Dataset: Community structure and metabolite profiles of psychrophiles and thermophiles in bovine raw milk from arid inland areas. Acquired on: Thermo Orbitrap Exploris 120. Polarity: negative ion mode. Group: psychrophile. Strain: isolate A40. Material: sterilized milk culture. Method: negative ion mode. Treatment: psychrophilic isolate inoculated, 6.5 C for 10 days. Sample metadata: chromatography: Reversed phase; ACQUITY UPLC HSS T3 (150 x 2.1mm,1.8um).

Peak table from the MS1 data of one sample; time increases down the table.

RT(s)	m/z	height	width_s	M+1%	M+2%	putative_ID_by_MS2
105	116.9291	1.2e6	3	11	-
109	116.9291	1.1e6	4	-	-
112	116.9291	1.0e6	2	-	-
115	116.9291	1.0e6	4	-	-
119	116.9291	9.6e5	3	-	-
132	158.9792	3.4e5	165	-	-
133	116.9291	8.5e5	3	-	-
149	116.9291	8.0e5	4	-	-
154	116.9291	7.4e5	4	-	-
156	116.9291	7.4e5	1	-	-
157	116.9291	7.2e5	2	-	-
159	116.9291	7.2e5	3	-	-
167	116.9291	6.9e5	3	-	-
172	116.9291	6.7e5	4	-	-
177	116.9291	6.5e5	4	-	-
179	116.9291	6.5e5	3	-	-
179	304.9153	2.2e5	154	-	-
180	174.9568	1.2e6	185	-	-
183	116.9291	6.3e5	2	-	-
186	116.9291	6.2e5	3	-	-
188	116.9291	6.2e5	2	-	-
190	116.9291	6.2e5	2	-	-
192	116.9291	6.1e5	3	-	-
199	116.9291	6.3e5	7	-	-
202	116.9291	6.5e5	1	-	-
203	116.9291	6.7e5	1	-	-
205	116.9291	6.8e5	2	-	-
207	116.9291	7.0e5	2	-	-
211	116.9291	7.4e5	4	-	-
213	116.9291	7.5e5	2	-	-
215	116.9290	7.8e5	1	-	-
216	116.9291	8.0e5	2	-	-
218	116.9290	8.0e5	1	-	-
221	116.9291	8.3e5	3	-	-
224	116.9290	8.8e5	3	-	-
228	116.9290	9.6e5	4	-	-
230	116.9291	1.0e6	2	-	-
232	116.9290	1.0e6	2	-	-
239	355.2250	3.5e5	3	20	3
244	259.9559	2.0e6	2	4	18
244	116.9290	1.2e6	11	-	-
244	134.8952	2.3e5	23	-	-
247	116.9290	1.3e6	4	-	-
250	116.9290	1.5e6	4	0	-
254	242.1771	3.6e5	2	13	-
255	116.9290	1.4e6	4	-	-
257	134.8952	2.8e5	4	-	-
259	134.8952	2.4e5	4	-	-
264	285.2082	4.0e5	2	19	2
265	116.9290	1.4e6	6	-	-
267	287.0455	4.1e5	27	-	-
268	116.9290	1.5e6	3	-	-
269	333.0512	4.6e5	27	20	11
271	251.0968	4.5e5	2	10	8	C10H19O5S-
272	116.9290	1.8e6	4	-	-
273	138.0202	2.7e5	3	7	-
275	116.9290	2.1e6	3	-	-
279	117.9292	2.5e5	18	-	-
280	116.9290	2.3e6	4	-	-
283	116.9290	2.6e6	2	0	-
283	255.0736	1.6e6	30	-	-
283	100.9341	3.3e5	6	-	-
283	117.9292	3.2e5	8	-	-
283	293.1770	5.2e6	2	18	2	C17H25O4-
283	393.1024	6.9e5	2	29	6
283	236.1063	3.8e5	2	13	-
283	221.1553	2.5e5	2	18	-
284	194.9066	4.3e6	68	-	-
284	195.9065	7.3e5	63	-	-
284	272.8842	4.2e5	62	-	-
284	196.9041	2.1e5	66	-	-
284	116.9290	2.5e6	3	0	3
284	308.9935	5.2e5	23	22	10
291	116.9290	2.6e6	5	-	-
292	116.9290	2.5e6	1	0	3
292	117.9292	3.0e5	9	-	-
294	116.9290	2.4e6	4	0	-
294	192.9121	2.2e5	69	-	-
295	412.9678	6.6e5	2	9	-
295	368.9778	3.4e5	2	8	-
296	316.0187	5.8e5	2	11	18
298	116.9290	2.5e6	4	-	-
301	100.9341	4.9e5	8	-	-
303	117.9292	3.0e5	8	-	-
304	116.9290	2.7e6	4	-	-
304	282.2086	2.2e5	3	20	-
305	285.1177	2.3e5	2	16	3
305	425.1985	2.3e5	2	24	-
306	437.1985	3.9e5	3	29	-	C26H29O6-
307	116.9290	2.7e6	4	-	-
307	100.9341	5.9e5	6	-	-
308	100.9341	6.1e5	1	-	-
309	116.9290	2.7e6	1	0	-
309	239.1297	7.5e5	3	13	2
310	100.9341	7.1e5	2	-	-
311	285.2082	2.7e5	3	18	-	C16H29O4-
311	116.9290	2.7e6	2	-	-
311	604.3379	5.5e5	2	34	7
311	558.3318	5.3e5	3	33	7
311	676.2683	2.4e5	3	43	14
311	435.1827	3.5e5	2	27	-
312	117.9291	3.4e5	16	-	-
314	116.9290	2.7e6	3	0	3
314	100.9341	7.9e5	5	-	-
316	116.9290	2.7e6	3	-	-
320	272.9718	4.2e5	62	15	-
320	316.8913	3.2e5	52	24	-
320	265.1488	5.7e6	2	14	4
320	297.1540	1.1e6	4	18	5
320	100.9341	9.9e5	5	-	-
320	216.8545	5.2e5	53	-	-
320	294.8322	3.3e5	36	26	11
320	338.1986	3.2e5	3	20	-
320	365.0743	2.2e5	2	23	-
320	667.2893	2.9e5	2	45	26
321	116.9290	2.8e6	3	-	-
321	221.1222	3.7e5	3	10	-
321	206.1557	2.9e5	3	14	-
322	100.9341	9.4e5	1	-	-
322	116.9290	2.8e6	1	-	-
323	193.0877	2.6e5	3	14	-
324	116.9290	2.8e6	2	-	-
325	117.9292	3.2e5	3	-	-
326	117.9291	3.2e5	4	-	-
327	116.9290	2.6e6	3	-	-
327	100.9341	1.1e6	2	-	-
329	239.0605	2.8e6	3	-	-
329	223.0291	1.1e6	3	-	-
329	240.0597	3.7e5	3	7	7
329	241.0573	2.9e5	3	-	-
329	116.9290	2.7e6	1	-	-
329	100.9341	1.2e6	2	-	-
329	269.2132	5.8e5	3	19	-
330	117.9291	3.3e5	1	-	-
332	311.1697	4.6e6	3	18	4
332	100.9341	1.2e6	2	-	-
332	411.0951	2.3e5	3	29	-
332	425.1983	3.1e5	6	31	-
333	116.9290	2.5e6	2	-	-
333	117.9291	3.1e5	1	-	-
334	309.1752	4.3e6	2	17	2
334	711.3153	3.5e5	2	41	-
334	447.0851	3.4e5	3	17	9
334	100.9341	1.4e6	3	-	-
335	117.9291	2.9e5	2	-	-
336	437.2229	3.0e5	2	28	-
336	269.2132	1.3e6	3	17	2	C16H29O3-
337	116.9290	2.5e6	4	-	-
337	397.0587	2.3e5	25	-	-
338	422.0810	2.6e5	29	-	-
338	100.9341	1.5e6	3	-	-
338	395.0618	4.9e5	25	-	-
339	405.0907	2.2e5	36	-	-
339	117.9291	2.8e5	1	-	-
340	579.0351	2.2e5	46	-	-
340	116.9290	2.5e6	4	-	-
341	353.2013	3.2e6	2	18	4
341	511.0977	4.3e5	4	23	-
342	100.9341	1.7e6	5	-	-
342	169.8346	2.9e5	51	-	-
343	325.1854	6.8e6	3	20	4
343	167.8373	2.2e5	60	-	-
343	425.1106	3.2e5	3	31	-
343	727.3256	3.0e5	3	47	26
344	695.3202	5.3e5	2	44	29
344	293.1802	4.9e6	2	15	4
345	116.9290	2.3e6	2	-	-
345	397.2277	1.9e6	2	20	3
345	100.9341	1.7e6	3	-	-
345	421.2034	4.5e5	3	33	-
346	437.2229	3.2e5	2	21	-
346	101.9342	2.2e5	9	-	-
346	421.2279	6.2e5	2	22	-	C20H37O7S-
347	116.9290	2.6e6	1	-	-
347	267.1975	3.6e6	3	18	2
348	420.2517	2.6e6	3	25	4
348	374.2459	1.1e6	3	22	-
348	492.1824	5.9e5	3	32	9
348	575.1110	4.4e5	3	16	-
348	410.2230	3.6e5	2	25	30
348	117.9291	3.2e5	11	-	-
348	116.9290	2.8e6	3	-	-
348	100.9341	1.8e6	3	-	-
348	437.2418	4.3e5	3	26	-
348	441.2540	9.9e5	2	21	-
349	101.9342	2.4e5	4	-	-
350	542.1059	2.7e5	27	-	-
351	485.2839	6.9e6	2	31	6
351	116.9290	2.3e6	5	-	-
351	887.4239	7.0e5	2	77	32
351	585.2100	3.1e5	2	39	-
351	459.2039	1.3e6	2	28	6
351	516.0876	3.0e5	30	-	-
351	575.0541	3.0e5	28	-	-
352	515.0868	8.7e5	27	-	-
352	517.0842	4.4e5	28	33	-
352	117.9291	2.8e5	2	-	-
352	529.3065	2.8e5	2	29	-
353	639.1237	3.2e5	3	23	-
354	339.2008	6.4e6	3	21	4
